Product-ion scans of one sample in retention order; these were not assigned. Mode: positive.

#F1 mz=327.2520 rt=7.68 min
57.0717 | 134
57.0793 | 36
127.1147 | 185
152.0612 | 107
215.0245 | 69
228.0915 | 44
233.0371 | 147
251.0452 | 69
310.2364 | 68
327.2527 | 1000

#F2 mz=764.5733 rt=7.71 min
102.1284 | 167
579.5344 | 180
762.1166 | 7
764.5720 | 1000

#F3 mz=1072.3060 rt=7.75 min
341.0165 | 27
355.0734 | 144
371.1050 | 127
429.0882 | 81
445.1194 | 81
503.1066 | 44
664.4573 | 77
815.2346 | 25
1037.2782 | 79
1072.3130 | 1000

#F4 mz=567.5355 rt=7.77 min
88.1162 | 288
265.2473 | 200
265.2584 | 1000
267.2612 | 181
283.2674 | 413
283.2856 | 186
285.2815 | 498
413.2603 | 300
507.2393 | 332
550.5485 | 605

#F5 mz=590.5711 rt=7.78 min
89.0604 | 14
133.0853 | 53
151.0959 | 12
177.1098 | 21
195.1211 | 295
200.2366 | 94
377.3203 | 49
391.3439 | 20
573.4118 | 15
590.5697 | 1000

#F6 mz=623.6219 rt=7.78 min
59.0634 | 179
88.1076 | 28
88.1165 | 62
481.2895 | 44
558.2498 | 24
565.5564 | 71
623.6202 | 1000

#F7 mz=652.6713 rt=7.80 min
59.0656 | 47
88.1131 | 316
175.1083 | 38
261.1097 | 161
262.1224 | 81
391.2778 | 56
565.5732 | 68
617.6266 | 94
635.5796 | 24
652.6707 | 1000

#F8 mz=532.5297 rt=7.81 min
89.0076 | 30
89.0604 | 32
115.0217 | 33
143.0162 | 325
151.0966 | 182
327.2512 | 37
329.2141 | 352
371.2437 | 49
515.4124 | 1000
532.5296 | 345

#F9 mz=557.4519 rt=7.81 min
59.0625 | 648
167.1527 | 44
539.1436 | 106
557.4479 | 1000

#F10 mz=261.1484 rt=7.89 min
98.9761 | 1000
99.9805 | 342
116.9877 | 103
158.9975 | 285
159.0310 | 255
159.9980 | 166
177.0007 | 127
201.0227 | 101
201.0537 | 253
220.0528 | 388

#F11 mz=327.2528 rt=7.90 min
57.0727 | 78
98.9856 | 70
127.1122 | 141
152.0601 | 53
153.0733 | 48
215.0271 | 114
228.0910 | 35
241.0276 | 48
266.9909 | 95
327.2543 | 1000

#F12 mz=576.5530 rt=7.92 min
59.0631 | 109
89.0639 | 141
113.0877 | 28
133.0899 | 17
207.1041 | 25
315.2877 | 31
369.3509 | 34
413.2679 | 18
559.3613 | 63
576.5504 | 1000

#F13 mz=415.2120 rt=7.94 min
88.1133 | 187
119.0886 | 1000
415.2119 | 610

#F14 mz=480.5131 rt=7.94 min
88.1133 | 378
89.1168 | 187
90.1248 | 14
281.0453 | 24
284.2925 | 16
411.3116 | 39
463.3770 | 21
463.4454 | 31
478.9669 | 53
480.5126 | 1000

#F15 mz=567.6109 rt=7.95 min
88.1127 | 1000
95.0988 | 756

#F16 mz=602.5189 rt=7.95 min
88.1135 | 329
384.3143 | 39
385.3428 | 59
441.3131 | 42
441.3916 | 21
602.5237 | 1000

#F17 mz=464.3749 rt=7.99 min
74.0983 | 1000
88.1152 | 168
149.0218 | 233
171.1426 | 45
341.0122 | 64
391.2787 | 69
423.3110 | 107
431.0741 | 36
447.1198 | 147
447.3469 | 514

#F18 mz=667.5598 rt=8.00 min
59.0628 | 781
88.1096 | 78
362.2550 | 79
537.3989 | 1000
570.4740 | 399
650.5296 | 533

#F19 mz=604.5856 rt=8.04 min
88.1123 | 36
133.0861 | 94
195.1211 | 270
207.1043 | 37
263.1615 | 45
391.3277 | 31
391.3450 | 34
413.2608 | 105
517.4465 | 47
604.5844 | 1000

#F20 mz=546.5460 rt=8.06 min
89.0603 | 87
133.0885 | 87
151.0962 | 647
355.2827 | 294
356.2852 | 266
356.3016 | 107
357.2924 | 532
384.3214 | 413
385.3208 | 575
546.5476 | 1000

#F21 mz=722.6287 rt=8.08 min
59.0646 | 148
59.0744 | 24
88.1138 | 320
102.1284 | 160
581.5258 | 49
581.5479 | 152
607.3920 | 50
722.6235 | 1000

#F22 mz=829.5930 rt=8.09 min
88.1117 | 22
184.0738 | 42
195.0058 | 75
732.5322 | 83
773.5359 | 566
812.5138 | 44
829.5924 | 1000

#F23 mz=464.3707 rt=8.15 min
74.0985 | 905
88.1135 | 141
149.0249 | 191
171.1368 | 190
343.0069 | 129
431.0801 | 207
447.1073 | 96
447.1268 | 96
447.3805 | 96
464.3689 | 1000

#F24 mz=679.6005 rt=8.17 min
59.0639 | 1000
383.3181 | 622
384.3246 | 986
490.3993 | 557
517.4233 | 336
521.3777 | 270
577.3365 | 497
603.6147 | 291
644.5281 | 300
662.5472 | 381

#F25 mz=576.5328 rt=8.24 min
102.1341 | 30
494.3522 | 200
576.5272 | 1000

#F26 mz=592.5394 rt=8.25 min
59.0632 | 347
60.0632 | 30
574.4902 | 274
592.5458 | 1000

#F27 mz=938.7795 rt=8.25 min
149.0231 | 151
167.0340 | 55
279.1602 | 76
391.2859 | 1000
408.3111 | 41
419.3508 | 224
475.4164 | 372
531.4796 | 73
548.5012 | 553
938.7800 | 224

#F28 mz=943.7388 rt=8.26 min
413.2649 | 1000
553.4606 | 318
943.7327 | 434

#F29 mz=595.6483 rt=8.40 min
59.0633 | 42
88.1128 | 848
205.1630 | 37
205.1713 | 51
462.3995 | 44
508.5482 | 112
518.4641 | 122
578.4841 | 384
578.5975 | 37
595.6483 | 1000

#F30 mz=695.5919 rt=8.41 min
59.0622 | 150
309.2187 | 15
534.5217 | 17
580.5359 | 698
635.1973 | 28
635.4902 | 25
654.3143 | 231
654.3512 | 29
678.4871 | 23
695.5861 | 1000

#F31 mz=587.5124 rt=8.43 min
59.0630 | 152
88.1137 | 262
89.1162 | 21
327.2582 | 26
355.2815 | 144
383.3196 | 57
426.3911 | 15
570.4365 | 69
587.5140 | 1000

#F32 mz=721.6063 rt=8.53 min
59.0630 | 230
313.1454 | 89
314.1559 | 39
451.2174 | 46
579.5137 | 42
580.5160 | 61
580.5410 | 233
661.1838 | 34
661.5014 | 79
721.5985 | 1000

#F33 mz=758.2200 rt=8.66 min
221.0836 | 29
281.0511 | 127
299.0627 | 23
326.9662 | 12
341.0165 | 59
355.0713 | 48
415.0365 | 54
429.0887 | 75
503.1072 | 130
758.2207 | 1000

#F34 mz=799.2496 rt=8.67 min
59.0626 | 109
149.0212 | 26
279.1547 | 7
391.2843 | 103
392.2885 | 14
634.7808 | 6
694.9656 | 9
799.2455 | 1000

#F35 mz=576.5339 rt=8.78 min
107.0504 | 356
149.0607 | 303
167.0720 | 233
413.2839 | 228
447.3799 | 1000
494.3368 | 285
503.4440 | 917
541.3093 | 186
559.5034 | 180
576.5392 | 856

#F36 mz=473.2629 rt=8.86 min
59.0624 | 284
88.1121 | 29
153.0045 | 9
308.9595 | 13
352.8633 | 14
412.9609 | 23
413.2683 | 295
414.2648 | 23
471.7500 | 8
473.2633 | 1000

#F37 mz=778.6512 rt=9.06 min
221.0469 | 118
237.0420 | 99
473.3285 | 166
491.3398 | 186
710.3801 | 250
725.6097 | 53
731.5796 | 55
743.6202 | 1000
761.6309 | 280
778.6565 | 909

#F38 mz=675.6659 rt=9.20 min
360.3523 | 926
640.6284 | 1000
658.6365 | 47
675.6629 | 354

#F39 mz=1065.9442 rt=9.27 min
149.0234 | 100
261.1483 | 32
279.1598 | 64
360.3530 | 44
391.2845 | 1000
408.3104 | 33
640.6288 | 720
658.6386 | 37
675.6650 | 252
1065.9403 | 195

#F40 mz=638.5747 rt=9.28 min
222.7967 | 46
222.9010 | 69
227.1798 | 163
335.1678 | 113
509.1858 | 453
565.2428 | 330
603.5267 | 114
621.3187 | 1000

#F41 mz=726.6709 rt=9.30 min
69.0464 | 344
88.1136 | 19
228.2660 | 9
537.4901 | 26
605.5532 | 42
666.6343 | 44
681.6834 | 59
685.4250 | 30
726.6748 | 1000

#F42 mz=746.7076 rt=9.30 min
88.0769 | 41
88.1133 | 1000
89.1166 | 132
360.3516 | 40
640.6313 | 310
658.6351 | 41
680.6241 | 291
681.6539 | 52
686.6365 | 219
687.6749 | 56

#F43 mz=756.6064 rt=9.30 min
337.2427 | 174
338.2439 | 9
355.2526 | 60
360.3507 | 11
397.2907 | 24
415.3045 | 8
633.5488 | 10
696.5842 | 390
714.5962 | 34
756.6057 | 1000

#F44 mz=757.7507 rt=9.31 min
100.1134 | 296
337.2438 | 284
338.2434 | 234
355.2528 | 76
356.2537 | 71
415.2990 | 41
696.5907 | 98
697.5896 | 1000
755.1805 | 38
757.7421 | 892

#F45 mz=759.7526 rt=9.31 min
100.1135 | 64
102.1286 | 1000
337.2438 | 141
338.2501 | 30
340.2356 | 36
640.6406 | 58
696.6090 | 110
697.5968 | 34
699.5928 | 143
759.7599 | 834

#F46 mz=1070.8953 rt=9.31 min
413.2672 | 877
680.6213 | 1000
1070.8958 | 779

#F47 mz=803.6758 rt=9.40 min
413.2664 | 1000
803.6839 | 109

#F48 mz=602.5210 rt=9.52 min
88.1134 | 631
102.1293 | 37
212.1649 | 42
413.3486 | 95
427.3105 | 50
440.3835 | 49
441.3860 | 84
567.4689 | 37
567.5395 | 37
602.5165 | 1000

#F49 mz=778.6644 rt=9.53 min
221.0475 | 91
237.0435 | 76
473.3275 | 131
479.3065 | 37
491.3392 | 158
725.6103 | 32
743.6185 | 1000
760.6518 | 33
761.6299 | 229
778.6578 | 688

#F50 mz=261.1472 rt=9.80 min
98.9757 | 1000
99.9781 | 244
139.9998 | 179
141.0048 | 298
158.9958 | 163
159.0334 | 122
160.0001 | 246
160.0379 | 183
201.0462 | 154
220.0625 | 100

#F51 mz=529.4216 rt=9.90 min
59.0627 | 400
102.1344 | 105
139.1235 | 129
413.2687 | 156
446.9969 | 100
469.2054 | 77
469.2574 | 77
469.2818 | 77
512.2609 | 107
529.4178 | 1000

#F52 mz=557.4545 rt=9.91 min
59.0624 | 667
167.0797 | 70
368.2852 | 88
376.9279 | 67
413.2725 | 186
418.9099 | 70
496.9553 | 160
497.1813 | 179
497.2694 | 102
557.4509 | 1000

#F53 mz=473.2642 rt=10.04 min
59.0626 | 321
343.0016 | 53
352.9398 | 54
372.2218 | 14
412.8989 | 73
413.2730 | 382
414.2723 | 117
473.2641 | 1000

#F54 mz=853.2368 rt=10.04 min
548.7701 | 292
548.8097 | 106
549.7698 | 182
579.5314 | 321
579.5627 | 104
612.8849 | 234
817.6609 | 148
819.6396 | 123
835.8878 | 218
853.2391 | 1000

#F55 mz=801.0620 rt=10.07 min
59.0628 | 50
391.2873 | 29
570.8965 | 26
634.9138 | 37
652.9025 | 38
738.9819 | 30
740.7474 | 40
743.0045 | 85
743.0247 | 70
801.0718 | 1000

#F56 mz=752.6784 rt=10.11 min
88.1141 | 10
579.5415 | 8
580.5493 | 7
674.5151 | 7
680.6204 | 141
692.5186 | 22
717.7450 | 17
717.7661 | 17
735.5605 | 17
752.6790 | 1000

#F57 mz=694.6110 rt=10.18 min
153.0916 | 54
191.1785 | 33
219.1362 | 33
417.3362 | 38
457.3668 | 93
471.3852 | 36
485.3969 | 56
579.5333 | 1000
677.5869 | 224
694.6111 | 792

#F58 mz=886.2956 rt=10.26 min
580.8271 | 44
581.8345 | 510
582.8361 | 45
612.8845 | 20
613.8904 | 274
614.8932 | 22
886.2950 | 1000

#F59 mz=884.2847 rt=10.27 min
523.4619 | 14
578.8310 | 36
579.8193 | 262
580.8259 | 185
581.8325 | 70
581.8726 | 15
611.8768 | 146
612.8833 | 124
613.8916 | 56
884.2803 | 1000

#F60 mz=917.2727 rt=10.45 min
610.8999 | 38
611.8793 | 234
612.8838 | 1000
613.8904 | 771
614.8959 | 143
914.3929 | 36

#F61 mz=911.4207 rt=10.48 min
605.8372 | 76
606.8461 | 830
607.8536 | 1000
608.8593 | 932
609.8661 | 730
610.8701 | 540
611.8768 | 417
612.8848 | 256
613.8908 | 83
908.3638 | 33

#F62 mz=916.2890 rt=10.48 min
610.8716 | 199
611.8773 | 1000
612.8837 | 971
613.8907 | 541
614.8943 | 78
913.3792 | 25

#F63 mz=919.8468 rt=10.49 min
612.8857 | 47
613.8906 | 526
614.8943 | 1000
615.8981 | 71

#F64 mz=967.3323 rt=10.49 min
69.0473 | 241
613.8809 | 91
614.8926 | 23
906.7258 | 28
907.3299 | 1000
907.3664 | 295
908.3311 | 317

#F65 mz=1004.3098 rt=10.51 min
102.1275 | 68
918.3436 | 22
919.3014 | 47
921.2863 | 24
922.2963 | 1000
960.2541 | 46
960.3000 | 25
1004.2977 | 681

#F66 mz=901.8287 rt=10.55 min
577.5203 | 90
578.5203 | 116
599.4991 | 112
600.5031 | 216
601.5179 | 475
602.5205 | 1000
603.5325 | 351
604.5365 | 715
628.5421 | 147
884.7785 | 365

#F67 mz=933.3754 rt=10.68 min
265.2586 | 41
601.5157 | 62
601.5490 | 62
603.5098 | 77
603.5391 | 1000
605.5546 | 124
628.8991 | 168
629.9226 | 163
645.9345 | 64
933.3682 | 607

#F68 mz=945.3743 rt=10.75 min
608.8561 | 70
610.8616 | 50
640.9052 | 108
640.9319 | 52
641.9210 | 150
642.9036 | 34
642.9244 | 55
644.9431 | 58
645.9388 | 30
945.3754 | 1000

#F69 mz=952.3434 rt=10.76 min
613.8700 | 45
613.8940 | 53
613.9092 | 45
614.8952 | 291
615.8704 | 45
615.8975 | 597
645.9505 | 217
646.9489 | 918
647.9536 | 1000

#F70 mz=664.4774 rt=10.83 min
369.3504 | 416
495.2690 | 177
496.2617 | 304
552.3400 | 468
584.4577 | 165
608.3846 | 492
608.4061 | 155
629.5242 | 400
629.5447 | 429
647.5373 | 1000

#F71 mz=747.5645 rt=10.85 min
147.1191 | 14
161.1327 | 13
175.1478 | 12
203.1795 | 11
243.2085 | 13
319.1949 | 174
337.2042 | 52
369.3528 | 288
379.2159 | 86
747.5594 | 1000

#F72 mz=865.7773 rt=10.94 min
579.5346 | 1000
580.5348 | 22
865.7868 | 190

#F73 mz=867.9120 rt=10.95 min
253.2528 | 41
578.6755 | 41
579.5321 | 778
580.5358 | 1000
581.5417 | 28
581.7646 | 23
581.9085 | 28
582.1150 | 82
582.3013 | 30
865.0271 | 47

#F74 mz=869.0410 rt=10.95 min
253.2517 | 21
579.5330 | 487
580.5356 | 987
581.5380 | 1000
866.0219 | 26

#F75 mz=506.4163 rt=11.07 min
88.1118 | 90
88.1216 | 25
102.1277 | 40
116.1432 | 1000
506.4206 | 79

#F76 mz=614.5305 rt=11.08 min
88.1131 | 555
266.9921 | 86
281.0028 | 101
295.0283 | 71
299.0312 | 131
563.3474 | 242
579.5267 | 109
597.3723 | 55
597.3973 | 148
614.5301 | 1000

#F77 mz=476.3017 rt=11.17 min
88.1136 | 229
133.0837 | 89
315.1865 | 205
327.2531 | 209
371.2450 | 86
441.2762 | 135
441.3159 | 81
441.3797 | 81
459.2805 | 577
476.3040 | 1000

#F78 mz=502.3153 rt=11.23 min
88.1134 | 646
313.2358 | 27
327.2553 | 89
341.2343 | 91
341.2701 | 60
355.2883 | 53
369.2831 | 22
467.4053 | 37
485.3423 | 34
502.3143 | 1000

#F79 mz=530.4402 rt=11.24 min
88.1125 | 209
127.1111 | 62
141.0925 | 60
327.2541 | 267
341.2328 | 288
341.2663 | 351
355.2835 | 851
369.2651 | 717
369.3032 | 415
530.4323 | 1000

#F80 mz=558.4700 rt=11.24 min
59.0630 | 83
88.1133 | 920
355.2857 | 402
369.2630 | 176
369.2862 | 66
383.3233 | 48
397.2885 | 172
397.3237 | 161
462.9860 | 53
558.4652 | 1000

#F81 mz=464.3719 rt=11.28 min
74.0980 | 1000
88.1142 | 136
149.0247 | 154
171.1405 | 107
341.0265 | 126
343.0155 | 85
382.2971 | 106
431.0869 | 279
447.2130 | 155
447.3387 | 94

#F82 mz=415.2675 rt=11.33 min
102.1299 | 318
119.0856 | 1000
135.0808 | 111
256.9654 | 115
285.1294 | 73
295.1936 | 172
302.1414 | 83
354.9106 | 108
354.9976 | 189
370.9905 | 110

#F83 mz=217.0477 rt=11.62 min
56.9679 | 43
97.9918 | 47
98.9760 | 1000
115.9644 | 55
116.9859 | 49
133.9730 | 59
158.0114 | 829
175.9849 | 170
176.0224 | 96
217.0484 | 103

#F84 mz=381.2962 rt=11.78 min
88.1134 | 27
102.1284 | 88
260.9567 | 128
262.9828 | 29
278.9623 | 34
280.0931 | 26
298.9523 | 45
302.8887 | 34
320.9486 | 52
381.2983 | 1000

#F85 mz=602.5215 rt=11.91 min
88.1130 | 465
102.1307 | 68
329.2569 | 46
412.3480 | 34
413.3523 | 59
427.3065 | 69
440.3799 | 70
441.3832 | 158
483.3604 | 73
602.5175 | 1000

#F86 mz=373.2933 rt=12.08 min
98.9756 | 132
201.1477 | 80
263.2379 | 128
271.9398 | 1000
289.9482 | 312
294.8673 | 68
312.9623 | 110
329.0447 | 67
355.2859 | 425
356.1102 | 160

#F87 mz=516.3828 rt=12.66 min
57.0725 | 26
127.1117 | 69
155.1427 | 37
327.2528 | 585
355.2841 | 1000

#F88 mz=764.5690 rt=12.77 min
102.1283 | 107
579.5338 | 512
764.5664 | 1000

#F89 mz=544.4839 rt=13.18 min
127.1116 | 39
155.1427 | 58
327.2530 | 86
355.2842 | 1000
383.3149 | 685

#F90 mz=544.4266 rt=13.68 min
127.1117 | 37
155.1427 | 59
327.2527 | 83
355.2842 | 1000
383.3151 | 671

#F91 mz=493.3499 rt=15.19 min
60.0831 | 22
102.1282 | 1000
103.1316 | 247
327.2537 | 63
349.2325 | 42
493.3491 | 806

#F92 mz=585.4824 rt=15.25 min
59.0631 | 351
195.0326 | 16
413.2677 | 31
502.9708 | 38
508.3340 | 43
525.1019 | 35
525.1392 | 26
525.3413 | 17
585.4802 | 1000

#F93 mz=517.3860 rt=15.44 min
57.0726 | 31
127.1116 | 70
128.1150 | 25
155.1425 | 30
327.2517 | 293
328.2561 | 499
355.2839 | 396
356.2868 | 1000

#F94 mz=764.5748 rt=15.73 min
102.1282 | 103
413.2633 | 10
579.5328 | 449
764.5652 | 1000

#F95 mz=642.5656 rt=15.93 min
88.1130 | 113
252.2339 | 53
341.3067 | 428
413.2722 | 56
453.3948 | 39
478.1848 | 40
481.4203 | 77
582.2899 | 44
607.5676 | 1000
642.5743 | 502

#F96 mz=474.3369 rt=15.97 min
59.0627 | 193
201.1465 | 166
313.2006 | 278
313.2366 | 185
313.2734 | 261
327.2540 | 375
355.2843 | 118
377.3286 | 100
414.2700 | 215
439.3785 | 1000

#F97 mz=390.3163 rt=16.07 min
57.0724 | 32
127.1117 | 44
155.1433 | 43
201.1482 | 239
229.1422 | 25
229.1796 | 268
355.2846 | 1000
373.2982 | 61
390.3206 | 49

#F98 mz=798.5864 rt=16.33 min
113.1323 | 28
149.0228 | 192
167.0333 | 62
261.1492 | 36
279.1598 | 89
391.2836 | 1000
408.3156 | 25
738.4360 | 26
798.5822 | 141

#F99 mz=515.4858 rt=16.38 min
88.1125 | 374
125.1064 | 445
143.0167 | 799
326.2369 | 116
327.2539 | 372
329.2124 | 979
355.2804 | 145
413.2572 | 104
437.2079 | 188
455.2211 | 1000

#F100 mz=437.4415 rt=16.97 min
88.1129 | 656
256.9646 | 1000
272.9773 | 88
274.9759 | 251
316.9796 | 108
377.1872 | 88
377.2474 | 245
396.2878 | 80
420.3191 | 104
437.4425 | 264

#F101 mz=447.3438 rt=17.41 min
149.0227 | 1000
267.1590 | 148
328.2592 | 153
333.2980 | 143
342.9955 | 223
360.9611 | 206
365.1346 | 276
387.0217 | 367
412.3455 | 355
447.3471 | 624

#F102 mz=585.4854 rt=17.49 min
59.0623 | 336
413.2680 | 98
481.0594 | 68
499.1776 | 77
502.9720 | 81
508.3329 | 58
525.2626 | 87
525.3393 | 55
541.2269 | 72
585.4794 | 1000

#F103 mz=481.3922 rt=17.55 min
88.1129 | 1000
89.1159 | 443
256.9648 | 333
257.0009 | 296
275.0143 | 204
316.9059 | 178
338.9656 | 326
379.0153 | 195
420.9693 | 900
481.3949 | 877

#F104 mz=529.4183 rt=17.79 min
59.0627 | 668
139.1219 | 156
299.0269 | 30
338.9798 | 64
381.0252 | 107
399.0395 | 46
413.2605 | 23
425.0148 | 47
425.0334 | 36
529.4189 | 1000

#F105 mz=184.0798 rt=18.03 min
82.9990 | 1000
101.0085 | 882
111.0153 | 101
119.0170 | 295
124.0261 | 305
142.0358 | 131
143.0220 | 121
143.0556 | 439
161.0617 | 286
184.0802 | 130

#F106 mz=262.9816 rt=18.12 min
101.0084 | 457
104.9936 | 823
119.0192 | 340
143.0173 | 458
143.0518 | 294
161.0620 | 166
161.9950 | 190
203.0381 | 177
203.0736 | 195
262.9791 | 1000

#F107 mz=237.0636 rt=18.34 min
54.9891 | 31
71.9528 | 25
98.9760 | 1000
116.9860 | 63
158.9964 | 746
159.0329 | 194
177.0063 | 170
177.0443 | 59
219.0159 | 79
219.0552 | 91

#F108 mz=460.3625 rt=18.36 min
127.1112 | 97
256.9640 | 67
271.1885 | 590
299.1837 | 133
299.2226 | 1000
327.2544 | 517
355.2830 | 346
358.9678 | 109
383.3156 | 70
460.3625 | 737

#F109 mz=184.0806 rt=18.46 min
82.9982 | 812
101.0096 | 1000
111.0051 | 59
119.0199 | 264
124.0237 | 556
142.0311 | 204
143.0223 | 165
143.0542 | 308
161.0614 | 149
184.0769 | 131

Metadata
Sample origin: Homo sapiens
Material: vitreous body
Method: positive mode
Clinical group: proliferative diabetic retinopathy
Project: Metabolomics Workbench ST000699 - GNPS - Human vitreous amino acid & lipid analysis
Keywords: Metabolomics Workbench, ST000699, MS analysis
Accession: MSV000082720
